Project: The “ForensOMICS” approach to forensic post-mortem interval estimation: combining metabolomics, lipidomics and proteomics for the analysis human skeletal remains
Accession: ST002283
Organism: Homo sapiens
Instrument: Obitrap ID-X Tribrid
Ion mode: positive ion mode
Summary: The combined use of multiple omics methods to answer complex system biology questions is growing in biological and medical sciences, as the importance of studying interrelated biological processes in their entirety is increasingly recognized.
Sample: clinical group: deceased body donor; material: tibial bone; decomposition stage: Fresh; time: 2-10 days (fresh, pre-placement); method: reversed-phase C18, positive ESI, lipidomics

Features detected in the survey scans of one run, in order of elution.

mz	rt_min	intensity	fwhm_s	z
788.6127	14.83	1.0e6	2	1
572.4347	14.83	1.0e6	3	-
905.7640	14.83	1.0e6	4	-
820.6024	14.83	1.0e6	2	-
1184.8507	14.83	1.0e6	2	1
438.3452	14.83	1.0e6	2	-
1140.8243	14.83	9.9e5	2	1
432.2825	14.83	9.9e5	3	-
684.5650	14.83	9.7e5	2	1
843.5861	14.83	9.6e5	3	2
820.7413	14.83	9.2e5	2	-
890.7830	14.83	9.1e5	3	-
421.3549	14.83	8.9e5	2	-
640.5389	14.83	8.7e5	2	1
408.3344	14.83	8.5e5	3	-
488.3615	14.83	8.3e5	2	-
744.5863	14.83	7.9e5	3	-
760.5440	14.83	7.9e5	3	1
510.4025	14.83	7.9e5	3	-
879.7462	14.83	7.8e5	3	-
822.7561	14.83	7.8e5	3	1
760.5814	14.83	7.8e5	2	1
771.0547	14.83	7.8e5	3	-
866.1010	14.83	7.6e5	3	2
887.6130	14.83	7.3e5	3	2
700.5604	14.83	7.3e5	2	-
554.4287	14.83	7.3e5	3	-
656.5341	14.83	7.2e5	3	-
395.3587	14.83	6.9e5	2	-
773.5417	14.83	6.7e5	3	-
598.4550	14.83	6.7e5	2	-
407.3391	14.83	6.6e5	2	-
864.6284	14.83	6.6e5	3	-
528.4093	14.83	6.4e5	3	-
443.3375	14.83	6.3e5	3	-
918.8124	14.83	6.3e5	3	-
391.3444	14.83	6.1e5	3	-
922.6710	14.83	6.0e5	3	-
923.6412	14.83	6.0e5	3	2
542.4281	14.83	6.0e5	4	-
466.3765	14.83	6.0e5	3	-
476.3089	14.83	5.9e5	3	-
870.7571	14.83	5.9e5	3	-
804.6078	14.83	5.9e5	2	1
815.0807	14.83	5.9e5	4	-
580.4313	14.83	5.8e5	10	-
945.6553	14.83	5.7e5	3	2
642.4818	14.83	5.7e5	3	-
596.5122	14.83	5.7e5	2	-
378.3323	14.83	5.6e5	2	-
586.4541	14.83	5.5e5	3	-
568.4029	14.83	5.5e5	3	3
793.0676	14.83	5.5e5	3	-
636.7829	14.83	5.5e5	4	-
804.5704	14.83	5.4e5	3	1
498.4025	14.83	5.4e5	3	-
487.3634	14.83	5.4e5	2	-
568.4808	14.83	5.1e5	2	-
686.5075	14.83	5.0e5	2	-
563.7394	14.83	5.0e5	5	-
612.5071	14.83	4.9e5	2	-
818.7248	14.83	4.8e5	5	-
968.1698	14.83	4.5e5	4	-
444.3353	14.83	4.4e5	2	-
520.3351	14.83	4.3e5	3	-
668.9862	14.83	4.3e5	3	-
665.4667	14.83	4.3e5	2	-
552.4859	14.83	4.2e5	3	-
966.6994	14.83	4.2e5	4	-
936.8985	14.83	4.2e5	3	-
927.8205	14.83	4.1e5	5	-
909.6258	14.83	4.1e5	3	2
394.3185	14.83	4.0e5	3	-
926.8178	14.83	4.0e5	5	-
508.4597	14.83	4.0e5	3	-
531.3892	14.83	3.9e5	3	-
473.3474	14.83	3.9e5	3	-
908.6548	14.83	3.9e5	3	-
928.8336	14.84	4.4e5	4	1
597.7533	14.85	3.6e5	5	-
